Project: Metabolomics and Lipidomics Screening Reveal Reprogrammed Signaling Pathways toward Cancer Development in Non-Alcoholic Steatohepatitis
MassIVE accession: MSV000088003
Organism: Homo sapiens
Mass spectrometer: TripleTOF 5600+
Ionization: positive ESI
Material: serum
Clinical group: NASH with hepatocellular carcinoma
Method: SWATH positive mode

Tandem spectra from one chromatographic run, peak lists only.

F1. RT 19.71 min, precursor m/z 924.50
298.3440 22
505.3462 19
546.3558 29
547.3438 19
562.3276 100
563.3311 24
678.3757 21
902.5117 40
903.5994 24
904.3539 23
906.5290 26
909.2576 20
909.5584 18
910.5533 18
914.0651 30
914.6194 18
915.5358 17
918.5896 19
920.5623 22
920.6542 23
922.0097 27
922.9825 33

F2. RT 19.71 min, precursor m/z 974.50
298.3487 21
524.3684 14
546.3551 57
562.3260 100
563.2220 21
563.3289 33
951.5742 15
952.9111 23
953.6031 23
955.4781 17
956.5556 25
958.4045 14
964.1288 15
964.6347 20
965.4934 14
965.5526 15
965.6812 17
968.5137 15
968.6566 23
969.5208 18
970.5703 18
971.5961 25

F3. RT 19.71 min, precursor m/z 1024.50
546.3531 39
547.3609 27
562.3315 100
563.2122 24
563.3307 39
564.3279 18
565.1992 14
1001.5708 14
1003.5751 16
1005.5125 20
1005.6671 25
1006.6055 22
1007.6516 17
1009.5891 17
1011.5605 17
1013.6432 15
1014.6211 25
1015.6432 23
1018.6665 22
1019.4673 19
1019.6592 15
1022.5064 15

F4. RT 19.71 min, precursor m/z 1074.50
298.3486 42
546.3542 19
562.3268 100
563.3351 36
564.3282 19
1051.6008 20
1053.4608 14
1055.7249 27
1057.5001 15
1057.6205 17
1058.7579 15
1060.5952 14
1060.6489 17
1062.6960 27
1065.6333 13
1066.5876 20
1067.9736 46
1068.9320 18
1069.6534 16
1070.4741 19
1071.8131 19
1072.6497 20

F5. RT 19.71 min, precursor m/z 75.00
50.0143 2
51.0189 8
52.0254 2
53.0028 11
53.0389 5
55.0520 2
56.0500 3
57.0343 4
58.0269 4
59.0494 100
60.0495 7
60.0818 3
61.0288 11
61.0483 4
65.0374 5
67.0550 3
68.0480 4
69.0449 29
69.0734 3
70.0656 8
72.0832 6
73.0643 5

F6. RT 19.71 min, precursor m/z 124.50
55.0532 13
58.0640 78
59.0481 64
59.0714 19
65.0378 64
67.0505 11
72.0785 20
73.0642 36
77.0364 27
91.0517 23
93.0332 17
107.0746 14
108.0795 26
109.0076 13
114.0901 19
115.0536 12
118.0854 100
119.0841 15
120.0837 24
121.0267 69
121.0885 13
122.0959 15

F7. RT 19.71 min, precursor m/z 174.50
55.0550 12
59.0509 13
65.0389 16
73.0665 17
77.0391 15
89.0655 13
91.0544 22
102.0923 18
105.0709 10
121.0303 14
129.0713 12
130.0687 11
133.0678 11
135.0460 26
135.1031 17
149.0239 79
157.0892 13
158.1561 100
159.1567 14
162.1170 11
163.0389 22
163.1247 13

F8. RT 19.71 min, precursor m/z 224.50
57.0704 11
95.0860 13
121.0283 15
129.0686 14
131.0847 12
141.0021 13
145.1021 13
149.0248 100
155.0750 11
159.0675 18
161.0987 12
177.0576 10
177.1292 13
205.1606 68
206.1647 11
207.1730 11
211.1196 10
214.0929 16
215.1444 10
217.1074 11
219.1744 14
220.1830 26

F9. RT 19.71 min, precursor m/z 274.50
57.0693 4
60.0809 1
72.0811 1
74.0962 6
95.0853 1
121.0281 4
121.1016 1
147.1155 1
149.0232 100
150.0261 21
151.0291 2
201.0476 1
205.0876 6
239.1479 1
251.1966 1
256.3008 4
257.3021 1
270.2792 1
270.3170 1

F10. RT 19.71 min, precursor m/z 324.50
107.0481 15
112.8941 16
133.0971 14
147.0786 24
149.0576 27
151.1003 14
181.0864 50
186.2209 27
211.1365 14
237.1512 34
277.2205 14
281.2467 14
291.2446 13
295.2259 20
300.3545 100
301.1412 46
304.2977 48
307.2641 14
310.3137 14
317.1161 54
317.2137 19
318.1172 16

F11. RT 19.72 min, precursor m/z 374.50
147.0759 18
149.0222 100
163.0746 32
167.0327 19
185.0787 19
199.0737 19
259.1530 21
279.2313 22
325.2591 22
329.2459 19
331.2646 33
341.0873 23
343.2560 35
347.2540 21
349.2702 30
350.2829 23
353.2657 21
355.2514 31
361.2748 21
365.2714 21
370.2894 18
371.3018 22

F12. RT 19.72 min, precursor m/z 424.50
185.1202 28
221.1513 31
279.2339 38
319.2232 36
331.2683 31
347.3204 33
371.2969 32
373.2903 34
383.2923 51
385.3140 44
391.2872 34
401.3143 92
402.3126 38
403.3221 74
405.3341 48
411.3201 51
413.2673 44
413.3455 38
414.3395 37
419.3203 53
421.3285 100
422.3374 37

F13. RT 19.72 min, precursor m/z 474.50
279.2330 28
341.0161 50
401.3412 32
403.3199 27
411.3251 29
413.3398 31
417.3344 26
421.3342 36
427.3247 27
429.0926 33
429.3348 50
445.1254 36
445.3341 51
447.3519 69
452.3678 26
455.3497 28
457.2375 88
459.3184 58
461.3233 100
462.3311 34
463.3406 99
465.3559 50

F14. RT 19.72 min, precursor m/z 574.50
104.1049 8
503.2520 19
504.2534 5
519.3974 9
525.2527 9
550.6263 8
551.3501 9
551.6323 5
553.3893 5
559.3994 7
559.4715 9
561.3297 5
561.4861 7
562.3255 100
563.2014 14
563.3318 40
564.3227 20
565.3286 9
567.3262 30
568.3316 16
569.3228 10
571.3361 8

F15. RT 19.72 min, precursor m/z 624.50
184.0747 13
221.0862 11
355.0722 35
356.0741 11
545.3489 13
546.3516 10
562.3266 16
603.4185 11
605.3785 16
607.3664 11
610.1868 53
611.1901 40
611.3602 100
612.1845 40
612.3629 44
613.1816 18
613.3532 28
615.4368 17
616.1785 19
617.4345 40
618.4359 20
619.4076 14

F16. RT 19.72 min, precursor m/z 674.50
157.1235 8
184.0747 22
429.0885 13
562.3298 10
639.4679 9
653.4360 25
654.4575 13
655.3851 100
656.3840 36
656.4954 64
657.3854 24
657.4962 35
658.4968 13
659.3990 12
660.4197 8
661.4196 22
662.4410 15
663.4452 19
664.4637 12
665.4098 9
666.4595 11
671.3931 8

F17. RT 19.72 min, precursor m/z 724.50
184.0724 31
562.3172 27
700.4099 22
701.4054 41
702.4006 14
703.4326 19
705.4747 14
706.3727 14
708.4544 21
709.4343 31
711.4439 16
712.3788 14
712.4524 16
713.3423 15
713.4843 30
714.3818 16
717.3477 13
717.5513 42
718.5464 14
720.4598 14
721.4074 17
722.5024 100

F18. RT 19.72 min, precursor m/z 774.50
184.0727 36
562.3302 41
753.5057 30
755.4509 19
755.5136 27
758.2208 76
758.5334 22
759.2244 51
760.2235 49
760.4888 23
760.5895 24
761.2010 19
761.5721 20
762.1955 19
765.4122 32
766.5334 100
766.9120 29
767.4457 34
767.5505 48
768.5276 37
769.5724 24
771.4996 37

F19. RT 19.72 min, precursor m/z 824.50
503.2755 29
562.3305 70
563.3218 59
800.5634 38
802.5558 37
803.4924 26
804.5566 29
806.5255 34
808.5469 41
810.5488 100
811.5538 47
812.5480 36
813.6049 41
814.5917 30
815.3951 36
816.5723 40
817.4633 30
819.5606 28
820.5258 34
820.5884 48
821.5010 39
822.5633 42

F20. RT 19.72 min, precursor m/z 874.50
562.3337 100
660.4418 45
852.5549 49
853.4832 43
854.2583 38
854.5959 75
855.5544 39
856.6071 58
857.5941 36
858.5339 34
860.5826 29
861.5258 51
862.0942 31
863.5611 51
864.6305 89
865.6418 41
866.5323 36
867.4684 48
869.5666 45
870.5049 41
871.5663 60
872.9727 30

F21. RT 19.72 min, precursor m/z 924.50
298.3472 54
546.3536 41
547.3531 34
562.3315 100
696.3685 22
750.3409 21
866.2678 22
870.2358 24
901.5632 24
902.5693 22
902.9767 24
904.5117 28
904.6282 27
906.2645 30
908.2676 22
908.6757 25
911.5856 22
914.5905 22
917.5554 38
918.5211 41
920.4473 34
922.5701 27

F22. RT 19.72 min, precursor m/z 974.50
525.2531 23
546.3555 35
562.3278 100
563.3325 29
564.3380 18
900.2053 13
906.2031 13
951.5284 21
952.6678 16
955.5713 23
957.3889 17
958.1739 17
958.9434 26
963.5005 16
964.1521 16
964.6108 24
965.5298 19
965.9867 25
966.5341 16
966.6514 19
971.5488 14
972.6344 15

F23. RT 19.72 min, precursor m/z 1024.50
525.2410 24
546.3508 37
547.3578 20
562.3250 100
563.2070 24
563.3251 42
655.1681 11
985.7568 12
1000.6550 20
1002.6107 14
1005.5634 14
1007.4639 14
1007.6122 11
1008.8539 14
1009.5717 14
1010.5681 11
1015.5395 11
1015.6304 18
1016.6718 17
1019.8870 17
1021.5912 11
1022.3149 15

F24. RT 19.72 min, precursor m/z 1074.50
298.3447 60
524.3691 18
546.3509 45
562.3275 100
563.2065 25
563.3350 23
1050.6794 34
1052.9127 21
1055.5001 24
1055.6241 19
1055.7487 16
1057.6287 40
1061.6543 16
1063.3344 16
1063.7629 15
1064.6221 25
1066.8740 21
1067.9663 41
1068.9662 39
1069.9967 19
1070.6127 25
1071.5975 26

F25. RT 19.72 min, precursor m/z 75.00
51.0236 4
53.0016 14
53.0379 5
55.0533 6
56.0490 6
58.0292 2
58.8711 2
58.9985 7
59.0488 100
60.0463 7
60.0807 9
61.0356 9
63.9951 2
65.0386 2
67.0567 2
69.0429 24
70.0648 8
71.0707 5
72.0418 6
72.0778 2
73.0646 2
73.0813 2

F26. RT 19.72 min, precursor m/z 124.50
58.0639 53
59.0482 88
59.0717 16
65.0379 60
67.0525 13
70.0629 12
72.0802 23
73.0641 41
77.0378 14
79.0518 13
90.0521 13
91.0533 20
93.0595 24
106.0651 13
107.0690 14
108.0806 17
109.0085 13
114.0902 16
118.0861 100
119.0871 20
121.0267 42
122.0941 22

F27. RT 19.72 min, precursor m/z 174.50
59.0490 9
73.0658 16
91.0542 15
102.0923 12
105.0718 10
107.0489 10
121.0322 11
121.0996 14
128.0649 12
135.0444 25
135.1095 21
147.0865 10
149.0253 79
149.1217 10
150.0278 14
158.1009 12
158.1548 100
162.1199 12
163.1238 12
164.1409 10
170.0999 11
172.1088 22

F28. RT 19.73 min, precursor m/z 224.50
73.0648 11
91.0536 13
119.0878 15
121.0284 16
145.1000 20
149.0231 100
159.0653 22
161.0943 14
165.0616 13
173.0845 14
177.0555 17
177.1295 15
189.1568 11
203.1417 11
205.1578 90
206.1623 21
207.1685 14
215.1094 14
217.1086 18
219.1751 16
220.1808 31
222.1138 13

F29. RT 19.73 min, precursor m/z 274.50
57.0693 5
60.0797 2
71.0846 1
72.0808 1
74.0955 7
121.0276 4
121.1006 1
133.0964 1
149.0225 100
150.0255 11
201.0461 1
205.0840 6
206.0895 1
251.1973 1
256.2980 4
270.2767 2

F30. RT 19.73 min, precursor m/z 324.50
91.0539 15
119.0856 16
121.0980 15
147.0799 33
149.0581 23
181.0848 56
186.2207 46
237.1473 30
279.2311 16
281.2485 28
293.2199 17
295.2287 18
300.3526 100
301.1414 45
302.1418 19
304.2979 65
305.3077 16
309.2424 15
310.3075 18
312.3365 21
317.1156 65
319.2170 16
